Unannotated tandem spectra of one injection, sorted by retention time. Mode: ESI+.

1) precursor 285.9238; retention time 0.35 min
70.067 (9) 84.045 (3) 84.081 (5) 110.070 (42) 112.087 (5) 129.102 (9)
130.050 (5) 135.029 (9) 152.056 (100) 153.042 (8) 153.056 (8) 156.076 (3)
162.102 (4) 176.117 (10) 183.148 (3) 195.113 (4) 221.105 (3) 221.139 (3)
231.123 (22) 232.126 (3) 238.165 (3) 249.097 (5)

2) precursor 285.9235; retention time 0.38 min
70.067 (6) 84.081 (2) 110.036 (2) 110.071 (10) 112.087 (5) 135.030 (10)
152.056 (100) 153.041 (9) 153.056 (9) 154.083 (11) 175.117 (8) 176.118 (4)
231.125 (6) 271.176 (3)

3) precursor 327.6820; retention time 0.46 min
70.067 (9) 84.045 (10) 84.082 (59) 86.098 (7) 93.044 (7) 110.071 (100)
111.075 (12) 127.042 (5) 129.100 (13) 138.070 (8) 156.079 (7) 166.062 (8)
176.118 (5) 181.111 (5) 209.096 (6) 213.121 (8) 221.140 (5) 227.110 (19)
228.112 (6) 231.121 (9) 241.117 (10) 298.141 (7)

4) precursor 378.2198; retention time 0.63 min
70.067 (4) 72.083 (8) 84.082 (24) 104.053 (4) 110.071 (44) 127.086 (5)
129.102 (100) 130.105 (8) 155.091 (4) 156.076 (8) 175.091 (3) 201.085 (4)
210.158 (4) 216.132 (11) 226.154 (12) 231.123 (23) 232.128 (4) 240.134 (3)
256.165 (4) 266.162 (9) 284.170 (16) 297.190 (6)

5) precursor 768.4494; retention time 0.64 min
110.071 (4) 147.074 (6) 244.128 (43) 245.132 (6) 488.806 (6) 489.308 (4)
519.318 (8) 561.837 (4) 562.331 (4) 590.345 (4) 590.846 (3) 632.894 (9)
633.393 (7) 646.891 (27) 647.388 (24) 647.895 (7) 679.353 (4) 701.452 (3)
759.445 (4) 759.944 (4) 760.434 (4) 768.449 (100)

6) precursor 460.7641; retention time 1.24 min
72.081 (24) 84.081 (3) 116.071 (4) 120.079 (23) 129.101 (23) 132.101 (13)
185.166 (5) 186.127 (7) 213.164 (3) 219.149 (6) 229.153 (6) 231.131 (4)
231.171 (100) 232.171 (10) 240.132 (11) 258.144 (4) 297.162 (3) 315.163 (3)
357.212 (3) 360.226 (4) 411.239 (3) 411.740 (3)

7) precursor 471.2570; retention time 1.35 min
162.054 (100) 163.057 (5) 190.048 (24) 201.122 (3) 208.060 (16) 469.131 (8)

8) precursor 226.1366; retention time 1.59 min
70.067 (22) 86.098 (25) 91.054 (24) 98.060 (7) 100.072 (5) 107.049 (7)
112.088 (15) 118.064 (5) 119.048 (24) 121.065 (5) 124.081 (5) 132.101 (6)
134.059 (26) 135.068 (28) 136.076 (100) 137.081 (5) 138.077 (8) 146.059 (5)
157.109 (10) 186.090 (12) 188.106 (35) 216.104 (7)

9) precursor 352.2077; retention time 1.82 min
86.097 (12) 129.106 (6) 130.064 (100) 131.065 (6) 146.060 (15) 173.128 (15)
197.103 (5) 223.121 (7) 225.175 (6) 241.130 (19) 242.130 (6)

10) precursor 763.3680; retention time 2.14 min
129.102 (79) 148.061 (8) 201.124 (18) 222.126 (9) 229.115 (9) 240.131 (9)
257.159 (10) 260.107 (8) 357.215 (24) 374.239 (7) 389.148 (14) 390.133 (8)
407.159 (10) 467.260 (17) 468.247 (11) 485.273 (34) 486.271 (10) 535.256 (40)
536.260 (7) 616.307 (18) 648.363 (6) 763.368 (100)

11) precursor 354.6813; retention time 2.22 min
102.055 (3) 120.080 (9) 129.103 (16) 135.044 (13) 145.025 (9) 146.061 (9)
163.039 (100) 164.043 (9) 177.054 (3) 183.115 (5) 186.122 (4) 201.119 (5)

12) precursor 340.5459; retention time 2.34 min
84.082 (14) 86.098 (4) 120.080 (9) 129.102 (32) 130.065 (100) 130.104 (4)
131.068 (15) 166.088 (3) 176.071 (7) 184.108 (3) 209.093 (7) 226.119 (4)
240.131 (3) 267.179 (3)

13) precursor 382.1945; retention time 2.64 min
70.068 (19) 84.047 (13) 84.082 (19) 110.072 (94) 112.086 (26) 129.100 (21)
152.143 (17) 162.103 (12) 170.043 (17) 183.146 (14) 194.128 (12) 231.122 (100)
237.135 (20) 238.163 (13) 246.160 (25) 251.151 (16) 253.174 (14) 254.160 (20)
269.109 (61) 271.188 (29) 365.228 (16) 382.194 (40)

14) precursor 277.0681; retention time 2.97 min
92.050 (30) 93.057 (3) 95.061 (2) 108.044 (31) 109.044 (2) 110.059 (6)
116.071 (3) 122.071 (7) 123.079 (3) 124.086 (100) 125.069 (2) 125.089 (7)
129.102 (6) 145.026 (5) 149.059 (3) 156.011 (37) 177.054 (4) 186.031 (12)
204.043 (56) 205.047 (3) 213.111 (21) 221.078 (2)

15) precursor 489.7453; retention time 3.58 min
70.066 (9) 127.085 (10) 136.074 (9) 142.085 (23) 157.096 (9) 185.090 (6)
187.106 (100) 188.109 (10) 189.085 (10) 217.080 (12) 244.091 (7) 269.122 (7)
275.148 (6) 326.156 (5) 356.153 (12) 373.180 (10) 382.698 (48) 383.199 (21)
434.237 (9) 451.263 (10) 453.205 (7) 470.234 (6)

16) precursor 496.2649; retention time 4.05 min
70.067 (19) 120.080 (51) 129.101 (20) 130.086 (10) 141.101 (56) 147.112 (14)
169.096 (45) 199.107 (44) 204.133 (50) 217.132 (64) 218.135 (10) 227.101 (100)
228.105 (14) 245.127 (25) 326.170 (53) 338.685 (12) 351.202 (50) 352.204 (11)
374.171 (19) 445.245 (12) 450.271 (19) 473.239 (11)

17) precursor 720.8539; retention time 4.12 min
86.097 (13) 136.075 (49) 142.086 (8) 148.060 (35) 187.107 (100) 188.110 (12)
215.102 (16) 249.159 (6) 261.143 (41) 262.148 (6) 402.209 (12) 402.710 (6)
469.739 (18) 470.238 (19) 483.738 (18) 484.240 (9) 526.279 (7) 540.281 (10)
540.781 (7) 613.807 (53) 614.308 (48) 614.812 (20)

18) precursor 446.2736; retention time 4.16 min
70.067 (31) 86.098 (17) 101.072 (13) 115.088 (9) 183.151 (19) 198.126 (16)
211.146 (19) 226.087 (9) 226.121 (65) 227.123 (9) 229.157 (100) 230.160 (14)
243.111 (16) 312.170 (17) 321.196 (12) 326.211 (36) 339.207 (19) 340.165 (86)
341.168 (14) 408.230 (17) 425.257 (26) 436.224 (10)

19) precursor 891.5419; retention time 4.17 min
211.145 (3) 226.120 (5) 229.157 (11) 326.211 (79) 327.214 (15) 339.207 (5)
340.166 (13) 425.256 (9) 436.227 (5) 439.297 (3) 453.252 (59) 454.255 (14)
521.315 (3) 538.342 (30) 539.344 (10) 549.309 (6) 550.310 (4) 566.337 (100)
567.340 (32) 568.343 (5) 663.391 (7) 891.541 (93)

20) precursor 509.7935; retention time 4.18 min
86.098 (100) 141.103 (22) 155.119 (15) 175.121 (20) 183.114 (82) 199.073 (17)
200.141 (52) 211.109 (36) 216.100 (32) 226.085 (29) 228.136 (59) 244.095 (90)
253.168 (27) 288.206 (20) 305.164 (40) 322.191 (52) 341.112 (16) 357.181 (22)
358.140 (33) 409.177 (15) 435.277 (57) 436.278 (16)

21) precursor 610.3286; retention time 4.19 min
120.082 (15) 129.103 (33) 143.119 (30) 169.099 (11) 171.114 (17) 186.125 (24)
199.110 (15) 217.135 (100) 218.139 (15) 227.105 (55) 245.130 (43) 276.158 (12)
326.174 (44) 333.184 (21) 403.212 (30) 403.714 (15) 445.249 (10) 473.245 (14)
480.251 (26) 525.275 (45) 525.776 (31) 579.321 (13)

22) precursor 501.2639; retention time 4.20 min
70.068 (17) 120.081 (13) 133.061 (11) 136.077 (18) 155.083 (34) 183.151 (24)
204.140 (8) 213.090 (26) 217.135 (13) 230.115 (100) 231.119 (11) 233.130 (18)
240.172 (8) 245.130 (14) 252.136 (14) 261.125 (18) 301.195 (7) 337.227 (28)
338.231 (8) 365.222 (13) 399.206 (7) 408.199 (10)

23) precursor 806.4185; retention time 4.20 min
120.082 (8) 169.099 (6) 217.135 (14) 219.151 (8) 245.116 (100) 246.119 (12)
247.146 (11) 288.173 (3) 296.163 (4) 316.168 (9) 318.184 (8) 392.187 (10)
415.239 (6) 420.234 (3) 489.240 (41) 490.244 (12) 534.315 (5) 560.278 (14)
561.283 (5) 562.308 (9) 563.312 (3) 806.419 (17)

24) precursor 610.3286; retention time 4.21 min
70.067 (14) 120.082 (20) 129.103 (38) 143.119 (31) 169.098 (12) 171.115 (19)
186.126 (26) 199.110 (19) 217.135 (100) 218.138 (16) 227.105 (61) 245.131 (44)
276.158 (15) 326.174 (44) 333.183 (22) 403.211 (27) 403.715 (12) 473.245 (13)
480.251 (25) 525.274 (40) 525.776 (25) 579.321 (11)

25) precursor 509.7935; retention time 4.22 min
86.098 (100) 141.104 (25) 155.119 (16) 175.120 (22) 183.114 (77) 200.141 (62)
211.110 (37) 216.099 (24) 226.085 (30) 228.136 (57) 244.095 (81) 253.167 (30)
288.205 (21) 305.165 (49) 322.190 (51) 323.193 (16) 357.181 (19) 358.138 (24)
360.228 (19) 409.174 (16) 435.276 (56) 507.298 (31)

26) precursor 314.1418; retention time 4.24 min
91.056 (3) 93.071 (4) 103.055 (6) 105.046 (3) 117.034 (15) 121.066 (58)
122.069 (5) 145.029 (78) 146.033 (7) 149.061 (13) 177.056 (100) 178.059 (9)
314.142 (4)

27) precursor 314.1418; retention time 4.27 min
89.039 (2) 91.056 (4) 93.071 (5) 103.055 (10) 105.046 (4) 117.034 (19)
118.039 (2) 121.066 (69) 122.069 (5) 134.037 (2) 145.029 (87) 146.033 (7)
149.061 (17) 177.056 (100) 178.060 (11) 194.082 (2) 314.142 (3)

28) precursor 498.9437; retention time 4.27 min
70.068 (8) 120.082 (100) 121.085 (9) 129.103 (30) 141.104 (13) 169.098 (13)
186.126 (16) 199.109 (14) 217.136 (30) 219.151 (40) 220.153 (7) 227.104 (24)
240.134 (5) 245.130 (13) 247.147 (16) 258.147 (8) 276.158 (6) 318.181 (5)
326.175 (10) 333.194 (5) 461.277 (10) 467.261 (6)

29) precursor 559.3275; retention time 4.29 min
72.083 (15) 86.098 (39) 183.114 (9) 185.166 (100) 186.169 (13) 200.141 (16)
213.161 (33) 216.099 (16) 226.084 (10) 228.136 (21) 244.095 (50) 253.168 (10)
305.163 (17) 322.190 (24) 327.206 (8) 341.113 (9) 357.180 (12) 358.139 (28)
435.276 (24) 471.224 (14) 515.336 (8) 548.362 (17)

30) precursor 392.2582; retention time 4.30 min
86.098 (16) 103.055 (3) 120.082 (100) 121.086 (9) 132.103 (3) 136.077 (4)
233.166 (20) 234.169 (3) 245.188 (6) 249.163 (2) 261.161 (3)

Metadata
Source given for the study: food metagenome
Mass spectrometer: maXis
Extract: ethanol-water
Method: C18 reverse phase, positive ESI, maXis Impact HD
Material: food
Dataset: GFOP - Food - Plate1-26;28
Accession: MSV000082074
